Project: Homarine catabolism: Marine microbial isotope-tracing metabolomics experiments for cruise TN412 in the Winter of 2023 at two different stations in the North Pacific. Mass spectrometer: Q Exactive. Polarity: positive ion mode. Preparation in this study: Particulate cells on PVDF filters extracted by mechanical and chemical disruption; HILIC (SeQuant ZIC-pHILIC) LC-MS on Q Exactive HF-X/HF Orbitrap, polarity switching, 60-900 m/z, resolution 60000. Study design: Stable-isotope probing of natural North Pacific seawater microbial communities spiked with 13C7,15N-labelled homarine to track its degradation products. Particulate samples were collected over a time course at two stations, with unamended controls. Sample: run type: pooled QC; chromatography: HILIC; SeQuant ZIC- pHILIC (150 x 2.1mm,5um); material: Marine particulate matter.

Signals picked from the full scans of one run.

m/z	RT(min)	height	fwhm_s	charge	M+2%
144.077	3.73	2.8e4	8	-	-
110.097	3.74	7.0e4	106	-	-
157.097	3.74	3.3e4	38	-	-
138.103	3.74	2.9e4	48	-	-
62.982	3.79	8.8e4	93	-	-
112.051	3.80	3.8e4	8	-	-
112.420	3.83	3.5e4	12	-	-
82.014	3.86	3.1e4	32	-	-
178.072	3.88	3.6e4	21	-	-
143.082	3.88	3.3e4	17	-	-
126.103	3.88	3.3e4	11	-	-
69.045	3.88	3.1e4	34	-	-
112.062	3.88	3.1e4	13	-	-
154.086	3.88	2.8e4	51	-	-
252.109	3.89	2.4e5	28	-	-
136.062	3.89	8.5e4	23	-	-
342.107	3.89	3.9e4	16	-	-
164.093	3.89	2.9e4	8	-	-
95.024	3.91	1.0e5	110	-	-
172.097	3.91	4.8e4	26	-	-
160.902	3.92	2.8e4	6	-	-
151.116	3.97	8.5e4	11	-	-
112.051	3.97	3.7e4	9	-	-
262.144	3.97	3.3e4	11	-	-
145.097	3.99	4.5e4	20	-	-
81.045	4.00	9.7e4	37	-	-
268.139	4.00	3.9e4	44	-	-
329.280	4.00	3.3e4	42	-	-
215.088	4.00	2.9e4	9	-	-
132.102	4.02	8.5e4	13	-	-
128.071	4.02	3.3e4	44	-	-
112.050	4.03	3.4e4	8	-	-
195.088	4.03	2.9e4	28	-	-
366.373	4.03	2.9e4	17	-	-
112.421	4.05	3.9e4	26	-	-
155.034	4.06	5.7e4	20	-	-
315.301	4.08	4.3e4	108	-	-
122.043	4.09	6.5e4	34	-	-
216.171	4.09	6.1e4	8	-	-
153.091	4.09	4.6e4	17	-	-
159.063	4.09	4.1e4	14	-	-
239.149	4.09	2.9e4	6	-	-
127.073	4.11	7.1e4	126	-	-
155.118	4.11	5.6e4	13	-	-
189.123	4.11	5.3e4	27	-	-
401.248	4.12	2.8e4	15	-	-
140.082	4.14	2.0e5	4	-	-
103.087	4.14	1.6e5	4	-	-
137.081	4.14	1.1e5	18	-	-
117.066	4.14	1.0e5	4	-	-
102.067	4.14	1.0e5	4	-	-
115.087	4.14	6.8e4	4	-	-
154.097	4.14	6.2e4	7	-	-
138.103	4.14	4.6e4	10	-	-
112.051	4.14	3.9e4	8	-	-
161.128	4.15	1.6e5	23	-	-
125.096	4.15	3.3e4	34	-	-
154.107	4.18	3.8e4	15	-	-
202.217	4.20	4.5e4	14	-	-
215.088	4.20	3.2e4	13	-	-
118.123	4.23	8.4e4	30	-	-
112.200	4.23	3.2e4	24	-	-
415.212	4.23	2.8e4	7	-	-
93.045	4.24	1.0e5	33	-	-
163.075	4.24	3.3e4	37	-	-
151.097	4.28	7.0e4	5	-	-
136.087	4.29	9.9e4	4	-	-
171.138	4.31	4.0e4	22	-	-
266.007	4.31	3.1e4	6	-	-
188.128	4.32	1.0e5	33	-	-
273.094	4.32	8.6e4	65	-	-
120.066	4.32	3.3e4	20	-	-
242.223	4.32	3.1e4	65	-	-
420.145	4.32	3.0e4	5	-	-
246.243	4.32	3.0e4	16	-	-
367.094	4.34	1.4e5	204	-	-
144.138	4.34	6.8e4	22	-	-
142.123	4.34	6.5e4	32	-	-
474.201	4.34	4.0e4	75	-	-
340.268	4.34	3.4e4	36	-	-
124.112	4.35	4.7e4	34	-	-
141.113	4.35	3.8e4	106	-	-
138.066	4.37	2.6e5	5	-	-
126.066	4.37	2.5e5	5	-	-
108.056	4.37	2.3e5	5	-	-
139.098	4.37	2.3e5	5	-	-
232.119	4.37	2.3e5	4	-	-
113.071	4.37	2.3e5	5	-	-
128.082	4.37	2.3e5	6	-	-
167.093	4.37	2.2e5	7	-	-
166.098	4.37	2.0e5	4	-	-
117.066	4.37	2.0e5	4	-	-
111.092	4.37	1.9e5	5	-	-
109.076	4.37	1.8e5	4	-	-
111.056	4.37	1.8e5	4	-	-
165.114	4.37	1.7e5	4	-	-
102.067	4.37	1.6e5	4	-	-
127.087	4.37	1.6e5	4	-	-
233.114	4.37	1.4e5	4	-	-
126.103	4.37	1.3e5	4	-	-
89.071	4.37	1.3e5	4	-	-
114.066	4.37	1.2e5	4	-	-
173.082	4.37	1.2e5	4	-	-
115.087	4.37	1.2e5	4	-	-
123.056	4.37	1.1e5	4	-	-
100.051	4.37	1.1e5	5	-	-
217.107	4.37	1.0e5	9	-	-
96.056	4.37	1.0e5	5	-	-
195.088	4.37	8.9e4	5	-	-
99.092	4.37	8.8e4	6	-	-
87.092	4.37	8.7e4	6	-	-
219.135	4.37	7.9e4	6	-	-
143.082	4.37	7.9e4	5	-	-
94.046	4.37	7.9e4	22	-	-
121.076	4.37	7.8e4	6	-	-
116.082	4.37	7.7e4	5	-	-
223.118	4.37	7.6e4	5	-	-
226.129	4.37	7.3e4	5	-	-
257.151	4.37	6.1e4	5	-	-
111.080	4.37	5.9e4	7	-	-
191.128	4.37	5.5e4	6	-	-
105.045	4.37	5.4e4	57	-	-
69.045	4.37	4.3e4	12	-	-
231.123	4.37	4.2e4	6	-	-
100.040	4.37	3.7e4	42	-	-
141.102	4.37	3.1e4	11	-	-
102.055	4.37	3.0e4	30	-	-
112.051	4.41	6.7e4	24	-	-
112.175	4.41	3.9e4	10	-	-
107.967	4.43	3.0e4	49	-	-
170.118	4.44	1.3e5	21	-	-
206.067	4.44	3.8e4	23	-	-
107.086	4.44	3.6e4	78	-	-
316.188	4.44	3.4e4	25	-	-
112.420	4.44	3.3e4	8	-	-
420.145	4.44	3.2e4	36	-	-
113.110	4.46	2.1e5	162	-	-
114.128	4.46	3.0e4	62	-	-
405.199	4.46	3.0e4	6	-	-
81.045	4.47	1.1e5	25	-	-
213.094	4.49	4.0e4	60	-	-
294.952	4.50	1.6e5	213	-	-
352.072	4.50	3.6e4	26	-	-
160.097	4.50	3.3e4	21	-	-
116.017	4.50	3.2e4	5	-	-
380.191	4.53	5.4e4	32	-	-
131.057	4.53	3.5e4	30	-	-
85.077	4.58	3.4e5	4	-	-
194.067	4.58	7.2e4	27	-	-
119.082	4.58	3.5e4	7	-	-
115.087	4.61	2.0e5	13	-	-
97.065	4.61	2.9e4	14	-	-
65.027	4.63	2.8e4	21	-	-
137.069	4.64	7.9e4	16	-	-
112.051	4.66	6.7e4	9	-	-
158.154	4.67	3.9e4	31	-	-
319.054	4.69	3.6e4	15	-	-
125.043	4.72	5.0e4	38	-	-
112.421	4.73	4.3e4	16	-	-
352.072	4.73	3.2e4	25	-	-
159.030	4.73	3.0e4	32	-	-
122.097	4.73	2.9e4	39	-	-
112.200	4.73	2.8e4	20	-	-
120.102	4.75	2.0e5	12	-	-
506.040	4.76	2.9e4	16	-	-
209.103	4.78	2.2e5	25	1	-
192.077	4.78	8.4e4	20	-	-
91.030	4.78	8.2e4	192	-	-
101.035	4.78	2.9e4	6	-	-
266.007	4.78	2.9e4	22	-	-
227.212	4.82	3.0e4	10	-	-
112.175	4.84	5.7e4	20	-	-
254.161	4.86	5.9e4	14	-	-
112.024	4.86	3.3e4	61	-	-
291.105	4.87	3.9e4	102	-	-
140.082	4.89	3.3e5	4	-	-
151.098	4.89	2.4e5	4	-	-
136.087	4.89	2.2e5	4	-	-
154.097	4.89	1.9e5	6	-	-
179.093	4.89	1.8e5	6	-	-
149.082	4.89	1.6e5	4	-	-
163.098	4.89	1.5e5	5	-	-
164.093	4.89	1.5e5	6	-	-
126.066	4.89	1.4e5	4	-	-
109.076	4.89	1.3e5	4	-	-
167.093	4.89	1.3e5	5	-	-
108.056	4.89	1.3e5	4	-	-
138.066	4.89	1.2e5	4	-	-
175.098	4.89	1.2e5	7	-	-
165.114	4.89	1.2e5	5	-	-
99.067	4.89	1.2e5	5	-	-
152.082	4.89	1.2e5	4	-	-
181.108	4.89	1.1e5	6	-	-
111.092	4.89	1.0e5	4	-	-
153.077	4.89	9.7e4	7	-	-
128.082	4.89	9.5e4	4	-	-
139.098	4.89	7.9e4	6	-	-
142.097	4.89	6.8e4	7	-	-
236.113	4.89	6.7e4	5	-	-
114.066	4.89	6.5e4	4	-	-
